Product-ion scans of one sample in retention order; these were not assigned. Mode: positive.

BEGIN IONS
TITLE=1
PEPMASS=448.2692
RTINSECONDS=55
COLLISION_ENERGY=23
333.575 95
188.833 94
153.887 88
110.687 92
83.763 96
66.387 100
END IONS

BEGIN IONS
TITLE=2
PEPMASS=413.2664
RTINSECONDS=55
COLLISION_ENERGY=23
413.267 100
398.910 18
85.867 14
84.999 16
64.908 14
60.927 15
END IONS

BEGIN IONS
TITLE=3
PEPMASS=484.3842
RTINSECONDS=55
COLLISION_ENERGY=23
257.729 100
216.260 95
194.199 89
139.989 93
73.949 91
END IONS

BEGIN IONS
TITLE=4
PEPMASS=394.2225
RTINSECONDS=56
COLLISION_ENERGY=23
385.984 82
343.514 79
288.602 88
230.582 85
134.092 78
108.736 79
79.141 84
73.923 84
59.644 100
59.421 82
58.782 80
58.188 74
53.392 76
END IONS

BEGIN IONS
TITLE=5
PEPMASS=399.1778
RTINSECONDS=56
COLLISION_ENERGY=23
399.177 100
383.000 3
337.232 2
191.174 2
88.978 2
78.974 2
65.049 2
END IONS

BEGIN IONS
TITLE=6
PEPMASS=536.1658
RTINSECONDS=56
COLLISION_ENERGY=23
518.747 29
503.109 37
489.365 30
434.865 40
415.036 55
413.243 34
382.217 33
299.062 100
281.052 53
END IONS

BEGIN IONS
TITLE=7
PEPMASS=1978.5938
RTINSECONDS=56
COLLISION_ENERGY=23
1956.455 67
1642.233 57
1278.357 60
871.394 59
823.956 62
354.693 63
345.973 62
333.220 56
294.542 54
249.463 50
234.560 62
206.953 64
202.089 100
END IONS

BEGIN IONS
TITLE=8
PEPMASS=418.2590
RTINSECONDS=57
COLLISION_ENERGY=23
182.304 80
105.914 84
87.849 100
75.761 71
50.210 98
END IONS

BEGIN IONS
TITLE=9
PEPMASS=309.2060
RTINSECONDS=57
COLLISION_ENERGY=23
226.171 81
165.495 100
118.049 75
109.608 78
102.175 77
91.761 81
91.368 70
END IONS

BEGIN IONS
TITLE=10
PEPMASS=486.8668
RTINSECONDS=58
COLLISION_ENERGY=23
215.255 91
180.003 93
103.011 85
77.907 100
END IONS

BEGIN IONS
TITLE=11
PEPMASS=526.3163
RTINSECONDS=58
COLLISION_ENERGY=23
386.063 95
347.579 95
134.792 96
111.748 86
103.732 90
90.966 87
84.367 80
77.973 75
67.103 97
62.247 100
57.161 83
END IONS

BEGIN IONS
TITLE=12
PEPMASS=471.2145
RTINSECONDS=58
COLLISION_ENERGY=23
471.215 100
396.705 22
321.748 22
318.294 22
166.989 20
155.173 24
END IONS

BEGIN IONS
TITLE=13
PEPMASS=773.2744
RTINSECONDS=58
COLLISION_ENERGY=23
502.464 93
437.486 88
397.048 87
253.903 97
251.799 96
170.144 100
END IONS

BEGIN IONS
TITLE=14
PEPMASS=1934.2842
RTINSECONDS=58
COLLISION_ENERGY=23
1183.769 58
1015.669 52
756.688 69
259.132 55
234.624 48
202.089 100
168.253 50
END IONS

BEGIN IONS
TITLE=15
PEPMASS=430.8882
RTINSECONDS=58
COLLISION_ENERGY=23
361.026 100
214.121 62
136.041 64
128.021 76
91.058 66
57.990 57
50.964 66
END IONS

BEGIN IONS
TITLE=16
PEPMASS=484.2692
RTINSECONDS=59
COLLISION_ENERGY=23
484.275 100
179.194 31
64.921 29
60.916 28
END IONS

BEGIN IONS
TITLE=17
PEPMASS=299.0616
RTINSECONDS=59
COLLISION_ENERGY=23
299.062 100
225.128 97
202.067 56
138.950 64
67.077 63
END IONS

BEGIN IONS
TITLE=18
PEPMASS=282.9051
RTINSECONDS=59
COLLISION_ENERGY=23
243.728 65
234.087 62
202.066 100
52.023 54
END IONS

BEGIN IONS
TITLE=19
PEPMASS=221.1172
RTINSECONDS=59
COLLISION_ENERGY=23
221.117 100
217.079 6
196.979 5
165.934 5
151.045 5
90.977 23
74.892 5
65.067 5
END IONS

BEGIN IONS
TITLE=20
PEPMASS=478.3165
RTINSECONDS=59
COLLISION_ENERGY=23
250.675 86
188.464 81
113.596 100
88.992 86
87.444 77
85.534 89
76.525 82
72.751 81
63.104 78
62.866 87
53.542 78
END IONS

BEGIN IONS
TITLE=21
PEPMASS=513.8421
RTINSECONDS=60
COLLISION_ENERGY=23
325.805 79
296.151 85
161.201 85
111.132 92
72.039 100
67.924 98
57.913 97
END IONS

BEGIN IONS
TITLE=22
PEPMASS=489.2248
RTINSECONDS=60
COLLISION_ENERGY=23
489.225 100
418.998 8
322.922 8
171.002 9
158.153 7
59.039 7
END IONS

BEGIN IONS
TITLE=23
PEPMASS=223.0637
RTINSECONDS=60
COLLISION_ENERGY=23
223.063 100
219.213 12
202.066 16
61.079 10
END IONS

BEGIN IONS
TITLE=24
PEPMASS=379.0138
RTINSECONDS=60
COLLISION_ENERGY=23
353.870 98
298.245 100
278.172 87
146.061 85
144.076 87
122.085 87
69.926 97
END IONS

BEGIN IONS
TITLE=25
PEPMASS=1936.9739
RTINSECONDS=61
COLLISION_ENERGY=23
1571.713 97
1225.822 84
839.990 100
301.440 68
208.773 76
199.810 65
END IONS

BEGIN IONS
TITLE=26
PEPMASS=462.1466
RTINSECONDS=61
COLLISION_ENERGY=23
293.304 100
274.068 87
98.078 95
97.061 83
63.058 85
59.928 85
END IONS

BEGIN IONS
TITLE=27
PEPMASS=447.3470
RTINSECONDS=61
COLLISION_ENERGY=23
418.924 100
275.204 77
273.197 74
100.081 85
69.966 80
65.040 76
50.934 71
END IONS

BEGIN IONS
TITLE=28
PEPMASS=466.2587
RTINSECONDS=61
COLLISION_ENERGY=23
444.652 93
390.235 86
358.963 100
312.882 98
291.292 91
173.053 95
159.840 88
127.136 78
70.888 77
64.962 91
63.983 85
56.919 90
54.908 82
END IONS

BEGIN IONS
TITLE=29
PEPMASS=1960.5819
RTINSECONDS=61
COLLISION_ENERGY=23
924.670 100
444.626 76
402.809 80
150.709 94
150.008 74
END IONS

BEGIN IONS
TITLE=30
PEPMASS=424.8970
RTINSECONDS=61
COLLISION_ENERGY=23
381.306 82
269.232 89
163.820 100
56.071 81
53.017 81
END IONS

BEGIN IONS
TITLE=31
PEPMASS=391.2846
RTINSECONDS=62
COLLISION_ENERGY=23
355.142 74
314.372 78
295.120 100
280.321 93
269.891 84
63.035 80
END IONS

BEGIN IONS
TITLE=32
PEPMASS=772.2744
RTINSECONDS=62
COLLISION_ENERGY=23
740.364 57
698.636 69
599.823 67
539.785 71
453.864 74
292.129 62
107.967 100
87.982 62
80.948 95
END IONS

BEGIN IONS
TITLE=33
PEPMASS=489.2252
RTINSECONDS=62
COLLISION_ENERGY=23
412.027 81
409.372 85
377.025 89
296.251 86
107.122 100
END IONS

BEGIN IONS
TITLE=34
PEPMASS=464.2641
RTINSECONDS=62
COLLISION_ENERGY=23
429.013 81
421.615 85
333.442 100
181.986 85
77.851 94
69.666 89
64.908 83
50.468 78
END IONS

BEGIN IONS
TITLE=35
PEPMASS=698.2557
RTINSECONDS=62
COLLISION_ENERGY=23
631.405 40
593.525 44
464.836 50
369.121 87
295.103 93
284.999 43
239.095 100
233.035 46
123.967 36
81.900 44
END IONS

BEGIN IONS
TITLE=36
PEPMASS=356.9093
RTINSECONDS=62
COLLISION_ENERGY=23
268.892 95
210.864 95
166.956 81
135.061 89
91.057 95
50.069 100
END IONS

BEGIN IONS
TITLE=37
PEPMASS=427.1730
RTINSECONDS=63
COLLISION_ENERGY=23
427.172 100
379.294 19
257.900 19
256.900 19
218.874 17
END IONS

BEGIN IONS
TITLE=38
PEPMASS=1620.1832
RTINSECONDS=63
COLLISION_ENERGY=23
1130.178 78
910.016 100
786.220 86
248.135 88
224.345 98
202.694 91
END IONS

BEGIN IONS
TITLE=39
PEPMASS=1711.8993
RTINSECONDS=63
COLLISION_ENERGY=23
1304.301 100
414.097 71
375.723 69
350.751 73
318.191 73
235.982 76
END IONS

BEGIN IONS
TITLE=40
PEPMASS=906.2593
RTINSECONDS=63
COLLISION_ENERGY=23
786.629 40
680.249 43
518.305 45
466.194 44
433.976 39
429.088 100
355.070 74
289.728 59
253.789 39
249.770 43
226.943 45
208.078 43
167.797 55
166.127 35
107.967 61
END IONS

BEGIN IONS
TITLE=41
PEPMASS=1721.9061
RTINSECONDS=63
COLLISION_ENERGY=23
1580.460 92
1293.798 94
837.867 100
664.172 83
647.221 95
609.572 83
388.892 89
297.650 85
169.231 84
159.841 73
END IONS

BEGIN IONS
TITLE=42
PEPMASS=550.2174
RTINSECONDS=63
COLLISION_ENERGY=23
466.797 100
267.897 93
244.097 87
243.758 92
76.950 81
61.087 97
END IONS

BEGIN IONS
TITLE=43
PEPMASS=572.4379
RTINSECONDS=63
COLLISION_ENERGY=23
547.272 78
470.535 100
470.491 83
434.940 87
419.285 85
233.063 78
227.047 83
150.111 92
END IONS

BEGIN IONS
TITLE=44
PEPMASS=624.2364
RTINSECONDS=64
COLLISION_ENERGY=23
471.050 78
186.301 65
147.797 74
140.179 75
126.369 73
116.256 65
88.978 100
71.706 70
END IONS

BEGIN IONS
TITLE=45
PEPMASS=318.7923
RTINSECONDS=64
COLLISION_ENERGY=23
295.421 77
180.749 80
103.655 100
103.139 77
88.952 87
82.348 78
72.740 83
72.289 76
64.481 78
60.562 96
END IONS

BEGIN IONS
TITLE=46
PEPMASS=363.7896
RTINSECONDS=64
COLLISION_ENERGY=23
258.140 96
118.055 100
84.054 96
73.090 88
END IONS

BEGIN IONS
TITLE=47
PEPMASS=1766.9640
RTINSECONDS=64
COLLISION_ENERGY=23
611.838 94
439.295 100
419.667 95
357.470 87
325.640 96
268.398 87
247.211 85
224.975 83
218.155 88
214.740 86
180.685 78
171.089 100
END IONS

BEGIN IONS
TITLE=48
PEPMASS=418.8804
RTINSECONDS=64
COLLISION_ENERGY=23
155.154 99
134.130 100
96.097 97
END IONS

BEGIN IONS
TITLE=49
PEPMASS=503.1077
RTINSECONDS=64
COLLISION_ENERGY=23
415.036 56
392.389 26
299.061 100
281.052 29
202.065 37
167.055 27
165.894 25
149.045 30
89.110 19
END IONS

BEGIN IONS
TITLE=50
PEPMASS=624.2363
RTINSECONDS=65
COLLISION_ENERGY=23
432.911 90
342.176 88
316.916 100
113.980 91
END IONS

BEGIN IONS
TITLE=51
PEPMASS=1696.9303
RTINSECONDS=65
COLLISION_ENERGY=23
1585.608 80
1129.674 84
951.711 84
810.829 81
808.324 82
646.148 97
382.932 100
342.305 85
285.859 73
241.481 98
166.189 90
END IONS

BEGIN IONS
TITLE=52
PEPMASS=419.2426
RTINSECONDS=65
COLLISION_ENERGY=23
98.110 71
88.978 100
71.011 70
66.086 72
57.070 66
END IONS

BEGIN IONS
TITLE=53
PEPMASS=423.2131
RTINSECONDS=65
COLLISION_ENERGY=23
228.934 100
222.771 76
214.757 78
183.072 87
133.956 76
99.970 81
69.090 97
52.973 68
END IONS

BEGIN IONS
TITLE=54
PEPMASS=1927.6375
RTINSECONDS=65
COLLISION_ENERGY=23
1248.017 96
1230.404 96
986.645 100
918.700 100
562.983 89
529.437 85
163.051 86
END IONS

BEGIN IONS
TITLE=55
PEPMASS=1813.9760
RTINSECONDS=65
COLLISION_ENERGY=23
1036.740 83
648.189 100
611.727 80
608.345 76
382.251 77
189.010 84
171.293 78
END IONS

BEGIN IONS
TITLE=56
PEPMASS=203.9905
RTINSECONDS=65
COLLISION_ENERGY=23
203.991 100
153.188 15
143.912 15
119.152 16
END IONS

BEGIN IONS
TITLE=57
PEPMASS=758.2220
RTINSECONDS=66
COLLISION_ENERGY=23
758.223 6
638.279 4
636.923 4
503.107 60
438.387 5
429.089 67
415.037 45
359.028 42
355.070 40
341.018 9
299.062 100
295.104 9
281.051 30
239.095 18
225.043 13
221.085 13
167.055 6
149.045 12
END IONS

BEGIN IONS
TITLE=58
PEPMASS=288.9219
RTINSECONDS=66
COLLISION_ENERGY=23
220.935 100
90.977 89
61.090 28
END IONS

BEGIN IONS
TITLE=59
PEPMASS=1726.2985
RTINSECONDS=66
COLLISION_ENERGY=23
1168.819 90
1081.103 95
958.593 87
814.063 97
793.219 95
384.173 100
368.887 89
328.759 85
197.464 96
175.236 97
END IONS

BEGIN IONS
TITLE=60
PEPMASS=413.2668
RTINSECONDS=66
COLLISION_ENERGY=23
413.266 100
265.164 24
176.690 24
134.510 21
119.249 18
102.844 20
67.593 18
62.565 20
62.329 20
58.315 21
52.826 20
END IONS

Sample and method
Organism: Homo sapiens
Mass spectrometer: Thermo Orbitrap Exploris 240
Study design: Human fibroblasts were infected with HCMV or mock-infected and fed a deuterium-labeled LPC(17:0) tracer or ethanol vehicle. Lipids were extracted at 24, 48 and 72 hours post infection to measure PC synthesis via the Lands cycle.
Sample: material: cultured fibroblast cells; time: 72 hours post infection; strain: HFF-hTERT fibroblasts; treatment: HCMV infection (TB40/E-GFP)
Project: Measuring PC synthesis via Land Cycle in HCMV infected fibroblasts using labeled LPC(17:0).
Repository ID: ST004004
